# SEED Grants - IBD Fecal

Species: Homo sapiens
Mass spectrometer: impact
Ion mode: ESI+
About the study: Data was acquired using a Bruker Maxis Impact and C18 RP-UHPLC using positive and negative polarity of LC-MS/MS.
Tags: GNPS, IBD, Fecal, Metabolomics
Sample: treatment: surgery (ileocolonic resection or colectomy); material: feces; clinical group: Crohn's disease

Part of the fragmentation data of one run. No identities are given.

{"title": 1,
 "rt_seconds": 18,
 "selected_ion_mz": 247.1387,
 "peak_mz": [70.0680, 84.0485, 84.0834, 90.0563, 98.0978, 114.0901, 116.0724, 119.0199, 124.0781, 129.0040, 130.0970, 132.0783, 137.0733, 138.0907, 140.0808, 142.0867, 143.0196, 143.0907, 144.0998, 147.0116, 150.0926, 154.0836, 158.0905, 168.1005, 175.1207, 184.0728, 186.0861, 186.1110, 188.0905, 196.0967, 211.1155, 214.1062, 229.1526, 232.1174, 247.1407],
 "rel": [4, 7, 12, 8, 16, 14, 9, 5, 7, 7, 30, 23, 4, 9, 11, 100, 5, 7, 6, 10, 5, 7, 6, 8, 8, 8, 8, 11, 6, 9, 5, 9, 5, 12, 7]}

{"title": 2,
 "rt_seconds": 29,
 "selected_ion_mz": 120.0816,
 "peak_mz": [77.0420, 91.0557, 95.0537, 102.0468, 103.0556, 104.0588, 105.0463, 120.0797],
 "rel": [12, 50, 5, 5, 100, 13, 28, 12]}

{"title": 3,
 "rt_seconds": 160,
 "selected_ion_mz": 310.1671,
 "peak_mz": [81.0378, 110.0744, 119.0488, 129.1016, 132.0798, 147.0460, 175.0396, 207.0666, 251.0898, 252.0952],
 "rel": [5, 5, 11, 9, 7, 9, 27, 25, 100, 10]}

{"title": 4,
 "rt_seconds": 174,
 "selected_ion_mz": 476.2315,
 "peak_mz": [84.0848, 86.0976, 110.0714, 129.1018, 136.0751, 138.0627, 173.1302, 177.0573, 187.1071, 206.0607, 221.0802, 221.1299, 222.0849, 228.1113, 251.1426, 417.1628],
 "rel": [8, 8, 7, 14, 8, 6, 7, 20, 6, 7, 100, 5, 20, 6, 6, 10]}

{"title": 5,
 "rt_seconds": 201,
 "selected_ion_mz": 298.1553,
 "peak_mz": [120.0816, 136.0745, 140.0686, 147.0588, 150.0910, 151.1007, 167.1230, 240.1136, 266.1318, 268.1082, 269.1155, 282.1242, 283.1303, 284.1334, 298.1537],
 "rel": [4, 5, 3, 3, 6, 4, 3, 10, 4, 48, 5, 5, 34, 8, 100]}

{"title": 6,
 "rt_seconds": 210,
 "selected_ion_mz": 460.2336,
 "peak_mz": [84.0823, 86.0977, 120.0829, 137.0603, 138.0613, 143.0885, 145.0283, 166.0891, 173.0946, 177.0559, 178.0578, 221.0812, 222.0841, 332.0934, 366.1157, 369.1362, 381.1321, 382.1378, 399.1387, 401.1575, 444.1580, 460.2295],
 "rel": [2, 2, 2, 10, 3, 1, 5, 2, 2, 11, 2, 100, 17, 3, 2, 3, 6, 2, 4, 6, 2, 2]}

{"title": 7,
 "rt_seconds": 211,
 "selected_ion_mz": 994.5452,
 "peak_mz": [195.1091, 227.1775, 296.1269, 324.2277, 421.2783, 443.1694, 508.2403, 574.2695, 575.2794, 637.2924, 638.2759, 671.3227, 672.3303, 673.3333, 734.4118, 750.3934, 768.3781, 769.3794, 770.3843, 771.3914, 881.4519, 994.5472],
 "rel": [1, 3, 1, 1, 2, 2, 3, 3, 1, 2, 1, 17, 4, 2, 1, 1, 100, 44, 13, 2, 1, 29]}

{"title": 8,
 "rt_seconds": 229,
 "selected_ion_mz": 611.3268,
 "peak_mz": [133.0857, 136.0773, 305.1607, 343.1643, 344.1699, 393.2061, 437.2314, 608.3149, 608.8159, 609.3138, 609.8178, 611.3251],
 "rel": [9, 5, 7, 5, 9, 6, 6, 25, 24, 16, 5, 100]}

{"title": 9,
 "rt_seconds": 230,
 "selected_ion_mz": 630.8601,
 "peak_mz": [89.0612, 117.0534, 120.0798, 133.0858, 136.0761, 159.0932, 235.1100, 261.1300, 305.1595, 349.1814, 393.2083, 437.2336, 515.2867, 628.2767, 628.3309],
 "rel": [97, 54, 64, 98, 72, 53, 54, 80, 85, 80, 100, 54, 56, 60, 62]}

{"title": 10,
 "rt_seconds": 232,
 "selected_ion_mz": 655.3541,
 "peak_mz": [89.0609, 133.0837, 173.0786, 177.1123, 261.1393, 285.1267, 305.1573, 341.1444, 342.1494, 349.1844, 393.2113, 437.2306, 481.2575, 630.3434, 652.3463, 652.8434, 653.3482, 653.8478, 655.3514],
 "rel": [2, 3, 2, 2, 2, 2, 3, 4, 2, 3, 3, 3, 3, 2, 29, 12, 10, 4, 100]}

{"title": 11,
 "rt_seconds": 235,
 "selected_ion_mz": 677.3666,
 "peak_mz": [89.0632, 95.0524, 120.0834, 133.0856, 156.0759, 177.1103, 187.1053, 217.1040, 226.1186, 261.1325, 287.1484, 305.1575, 349.1817, 393.2165, 430.1981, 437.2406, 481.2635, 525.2919, 652.3391, 674.3573, 674.8567, 675.2646, 675.3583, 677.3652],
 "rel": [3, 2, 3, 4, 2, 3, 2, 2, 2, 2, 2, 5, 3, 4, 2, 4, 5, 3, 2, 19, 17, 2, 7, 100]}

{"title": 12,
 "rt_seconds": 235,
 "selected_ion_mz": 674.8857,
 "peak_mz": [133.0877, 159.0941, 173.0807, 177.1124, 180.1002, 215.1381, 261.1252, 305.1558, 349.1867, 393.2039, 437.2366, 481.2758, 525.2894, 672.2963],
 "rel": [100, 39, 30, 52, 35, 47, 39, 37, 67, 53, 68, 43, 90, 37]}

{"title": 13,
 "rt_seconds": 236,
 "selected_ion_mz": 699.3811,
 "peak_mz": [86.0969, 89.0619, 133.0854, 155.0782, 229.1547, 243.1196, 261.1309, 349.1871, 393.2100, 437.2396, 481.2632, 482.2576, 525.2910, 569.3096, 696.3677, 696.8705, 697.3656, 697.8666, 699.3772],
 "rel": [2, 3, 4, 2, 2, 2, 3, 2, 3, 5, 3, 2, 2, 2, 22, 16, 6, 2, 100]}

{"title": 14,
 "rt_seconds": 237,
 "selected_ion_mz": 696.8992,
 "peak_mz": [89.0613, 133.0844, 177.1086, 243.1190, 305.1628, 327.2012, 349.1822, 437.2408, 463.2558, 481.2520, 525.2885, 569.3215],
 "rel": [59, 100, 23, 18, 34, 22, 19, 20, 25, 22, 27, 18]}

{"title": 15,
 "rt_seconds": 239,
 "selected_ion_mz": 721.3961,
 "peak_mz": [89.0620, 133.0858, 177.1158, 214.1160, 287.1468, 305.1572, 349.1869, 393.2064, 437.2431, 472.2062, 473.2129, 481.2619, 525.2922, 526.2890, 595.2723, 596.2808, 718.3803, 718.8832, 719.2663, 719.3856, 719.8828, 721.3898],
 "rel": [3, 8, 3, 2, 2, 5, 5, 2, 4, 18, 5, 6, 5, 2, 2, 2, 22, 15, 2, 8, 4, 100]}

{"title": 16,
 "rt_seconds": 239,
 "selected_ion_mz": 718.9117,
 "peak_mz": [89.0617, 120.0795, 133.0856, 136.0734, 155.0803, 159.0933, 177.1168, 199.0941, 287.1459, 294.1711, 349.1862, 393.2179, 394.2144, 437.2369, 472.2079, 473.2118, 481.2631, 525.2854, 526.2903],
 "rel": [23, 11, 59, 10, 12, 10, 10, 10, 11, 11, 19, 15, 10, 11, 100, 32, 26, 20, 10]}

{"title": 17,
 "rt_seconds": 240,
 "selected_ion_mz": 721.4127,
 "peak_mz": [89.0622, 113.0600, 133.0874, 137.0648, 331.1733, 472.2100, 473.2068, 481.2778, 525.2935, 596.2838, 718.3837, 718.8904, 719.3932],
 "rel": [33, 15, 31, 12, 12, 100, 18, 12, 16, 13, 88, 50, 29]}

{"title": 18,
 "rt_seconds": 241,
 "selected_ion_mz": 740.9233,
 "peak_mz": [89.0607, 133.0865, 136.0778, 137.0629, 139.0774, 177.1124, 261.1314, 345.1519, 349.1856, 393.2089, 437.2287, 481.2613, 525.2861, 569.3265],
 "rel": [87, 89, 47, 52, 39, 49, 49, 43, 53, 53, 63, 100, 84, 49]}

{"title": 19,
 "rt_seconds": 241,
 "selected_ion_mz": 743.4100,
 "peak_mz": [89.0613, 120.0821, 133.0848, 134.0929, 177.1110, 393.2144, 437.2297, 481.2602, 525.2881, 569.3179, 740.3920, 740.8992, 741.4088, 743.4045],
 "rel": [10, 6, 18, 6, 9, 5, 4, 7, 5, 4, 16, 20, 6, 100]}

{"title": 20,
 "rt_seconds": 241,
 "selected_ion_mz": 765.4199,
 "peak_mz": [89.0623, 133.0857, 155.0741, 177.1135, 180.1010, 287.1412, 305.1520, 331.1726, 339.1170, 349.1816, 393.2113, 437.2374, 481.2615, 525.2888, 762.4074, 762.9058, 763.2957, 763.4102, 763.9153, 765.4171],
 "rel": [6, 7, 4, 5, 5, 3, 3, 3, 4, 5, 5, 4, 3, 5, 23, 19, 3, 13, 5, 100]}

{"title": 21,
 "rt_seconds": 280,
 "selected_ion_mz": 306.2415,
 "peak_mz": [80.0519, 306.2427],
 "rel": [12, 100]}

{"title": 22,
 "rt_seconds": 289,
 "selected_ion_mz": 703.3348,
 "peak_mz": [343.1645, 381.1479, 411.1512, 453.1638, 454.1727, 455.1815, 456.1831, 458.2106, 578.2507, 579.2541, 580.2585, 591.3171, 703.3333],
 "rel": [17, 7, 7, 35, 38, 46, 19, 4, 100, 41, 8, 10, 48]}

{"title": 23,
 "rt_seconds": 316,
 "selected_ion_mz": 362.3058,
 "peak_mz": [91.0563, 92.0602, 270.2434, 271.2465, 272.2516, 362.3057],
 "rel": [55, 4, 96, 15, 2, 100]}

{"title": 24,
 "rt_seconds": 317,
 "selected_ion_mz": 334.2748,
 "peak_mz": [80.0523, 334.2742],
 "rel": [12, 100]}

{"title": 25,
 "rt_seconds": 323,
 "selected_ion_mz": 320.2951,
 "peak_mz": [80.0507, 320.2959],
 "rel": [21, 100]}

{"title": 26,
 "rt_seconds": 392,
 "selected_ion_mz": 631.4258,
 "peak_mz": [317.1782, 318.1826, 333.1671, 335.1896, 336.1927, 337.1962, 351.1601, 353.2010, 354.2043, 355.2029, 358.2118, 371.2138, 595.4048, 596.3947],
 "rel": [25, 4, 2, 100, 21, 3, 2, 63, 12, 2, 1, 2, 3, 1]}
